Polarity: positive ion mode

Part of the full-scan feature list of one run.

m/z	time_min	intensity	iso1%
737.554	17.17	1.3e1	-
462.385	17.17	1.2e1	-
776.710	17.17	1.2e1	-
149.932	17.17	9.7e0	-
451.386	17.17	9.1e0	-
588.545	17.18	4.6e1	-
698.224	17.18	3.0e1	70
511.496	17.18	2.2e1	-
282.228	17.18	9.1e0	-
674.655	17.19	4.5e1	-
591.571	17.19	4.0e1	-
603.565	17.19	3.8e1	-
182.193	17.19	3.7e1	-
684.212	17.19	3.6e1	69
520.477	17.19	2.9e1	-
720.718	17.19	2.1e1	-
190.907	17.19	7.1e0	-
561.516	17.20	3.6e1	-
651.659	17.20	2.5e1	-
103.958	17.20	2.4e1	-
136.024	17.20	2.1e1	-
556.454	17.20	1.7e1	-
479.426	17.20	1.7e1	-
250.176	17.20	1.5e1	-
770.727	17.20	1.5e1	-
565.546	17.21	4.5e1	-
526.536	17.21	3.7e1	-
589.532	17.21	3.3e1	-
512.510	17.21	2.8e1	-
506.463	17.21	2.5e1	-
519.455	17.21	2.1e1	-
702.679	17.22	3.2e1	-
520.486	17.22	3.0e1	-
537.521	17.22	3.0e1	-
714.669	17.22	2.9e1	-
229.141	17.22	1.4e1	-
558.505	17.23	2.6e1	-
494.466	17.23	2.2e1	-
511.505	17.23	2.0e1	-
449.386	17.23	1.6e1	-
738.711	17.23	1.5e1	-
733.737	17.23	1.3e1	-
574.532	17.23	4.1e1	-
645.611	17.23	2.5e1	-
226.953	17.23	2.4e1	-
686.206	17.23	2.2e1	-
421.342	17.23	2.2e1	-
541.547	17.23	2.1e1	-
472.490	17.23	1.3e1	-
619.435	17.23	1.3e1	-
364.349	17.23	7.1e0	-
794.742	17.23	5.1e0	-
637.645	17.24	3.1e1	-
546.502	17.24	2.8e1	-
496.481	17.24	2.7e1	-
129.991	17.24	2.6e1	-
585.506	17.24	2.6e1	-
544.481	17.24	2.4e1	-
569.598	17.24	2.3e1	-
659.630	17.24	2.3e1	-
683.615	17.24	2.2e1	-
406.330	17.24	1.7e1	-
355.279	17.24	1.6e1	-
763.709	17.24	9.1e0	-
605.581	17.25	4.2e1	-
706.694	17.25	3.3e1	-
572.522	17.25	2.8e1	-
229.148	17.25	1.7e1	-
497.473	17.25	1.5e1	-
502.430	17.25	1.2e1	-
674.643	17.26	4.4e1	-
591.565	17.26	4.2e1	-
526.529	17.26	4.2e1	-
680.683	17.26	4.0e1	-
265.967	17.26	3.4e1	-
553.545	17.26	3.4e1	-
535.494	17.26	3.1e1	-
443.331	17.26	2.9e1	-
627.564	17.26	2.6e1	-
528.544	17.26	2.5e1	-
705.717	17.26	2.0e1	-
527.439	17.26	2.0e1	-
583.597	17.27	3.2e1	-
226.960	17.27	3.0e1	-
413.280	17.27	2.9e1	-
696.641	17.27	2.1e1	-
518.462	17.27	2.0e1	-
569.479	17.27	1.5e1	-
147.931	17.27	9.1e0	-
301.152	17.27	8.6e0	-
444.351	17.27	8.1e0	-
640.662	17.28	2.6e1	-
158.964	17.28	2.5e1	-
491.433	17.28	1.7e1	-
438.382	17.28	1.7e1	-
527.542	17.28	1.5e1	-
684.187	17.28	1.4e1	-
561.507	17.28	3.4e1	-
603.557	17.28	3.4e1	-
630.590	17.28	3.2e1	-
587.537	17.28	3.2e1	-
642.606	17.28	2.9e1	-
419.319	17.28	2.5e1	-
530.470	17.28	2.4e1	-
391.286	17.28	2.2e1	-
543.454	17.28	1.6e1	-
516.456	17.28	1.5e1	-
581.576	17.29	4.3e1	-
482.419	17.29	3.8e1	-
656.594	17.29	3.7e1	-
690.689	17.29	3.7e1	57
525.516	17.29	3.3e1	-
686.667	17.29	3.1e1	-
561.517	17.29	2.9e1	-
506.468	17.29	1.9e1	-
685.643	17.29	1.6e1	-
485.380	17.29	1.3e1	-
760.735	17.29	1.1e1	-
601.545	17.30	3.3e1	-
570.592	17.30	3.2e1	-
629.558	17.30	3.1e1	-
718.719	17.30	3.0e1	-
653.666	17.30	2.8e1	-
339.349	17.30	2.8e1	-
413.272	17.30	2.3e1	-
355.285	17.30	2.2e1	-
441.306	17.30	1.8e1	-
436.388	17.30	1.0e1	-
551.532	17.31	3.9e1	-
666.694	17.31	3.3e1	-
617.572	17.31	3.1e1	-
533.477	17.31	3.0e1	-
102.092	17.31	2.9e1	-
555.451	17.31	1.7e1	-
503.421	17.31	1.7e1	-
668.613	17.31	1.7e1	-
170.100	17.31	1.4e1	-
457.334	17.31	8.1e0	-
553.554	17.32	3.8e1	-
649.650	17.32	3.3e1	-
508.472	17.32	2.7e1	-
558.488	17.32	2.6e1	-
659.623	17.32	2.4e1	-
542.562	17.32	1.9e1	-
112.088	17.32	1.8e1	-
430.914	17.32	1.1e1	-
170.105	17.32	1.1e1	-
679.664	17.33	2.9e1	-
683.660	17.33	1.6e1	-
362.927	17.33	1.1e1	-
522.496	17.34	3.7e1	-
526.523	17.34	3.5e1	-
551.523	17.34	2.8e1	-
480.449	17.34	2.4e1	-
714.662	17.34	1.7e1	-
774.777	17.34	1.1e1	-
111.017	17.34	1.0e1	-
463.422	17.34	7.1e0	-
635.616	17.34	3.3e1	-
547.500	17.34	3.0e1	-
532.487	17.34	2.5e1	-
557.485	17.34	1.5e1	-
674.661	17.35	4.2e1	-
443.337	17.35	2.7e1	-
597.623	17.35	2.6e1	-
124.089	17.35	1.5e1	-
743.677	17.35	1.3e1	-
571.604	17.35	1.2e1	-
553.426	17.35	1.1e1	-
499.494	17.35	8.5e0	-
630.594	17.36	3.8e1	-
612.634	17.36	3.5e1	-
628.570	17.36	3.2e1	-
520.493	17.36	3.0e1	-
526.535	17.36	3.0e1	-
611.630	17.36	2.8e1	-
692.710	17.36	2.8e1	-
559.489	17.36	2.6e1	-
504.459	17.36	1.8e1	-
229.142	17.36	1.7e1	-
541.446	17.36	1.3e1	-
500.514	17.36	1.3e1	-
157.087	17.36	9.1e0	-
304.969	17.36	8.1e0	-
540.545	17.37	4.1e1	-
700.665	17.37	3.3e1	-
518.462	17.37	2.8e1	-
657.598	17.37	2.6e1	-
498.515	17.37	2.1e1	-
750.539	17.37	1.6e1	-
513.429	17.37	1.3e1	-
713.676	17.37	1.2e1	-
593.582	17.38	4.3e1	-
644.600	17.38	4.1e1	-
548.522	17.38	4.1e1	-
487.382	17.38	2.3e1	-
745.719	17.38	1.3e1	-
146.986	17.39	3.6e1	-
226.954	17.39	3.2e1	-
535.497	17.39	2.8e1	-
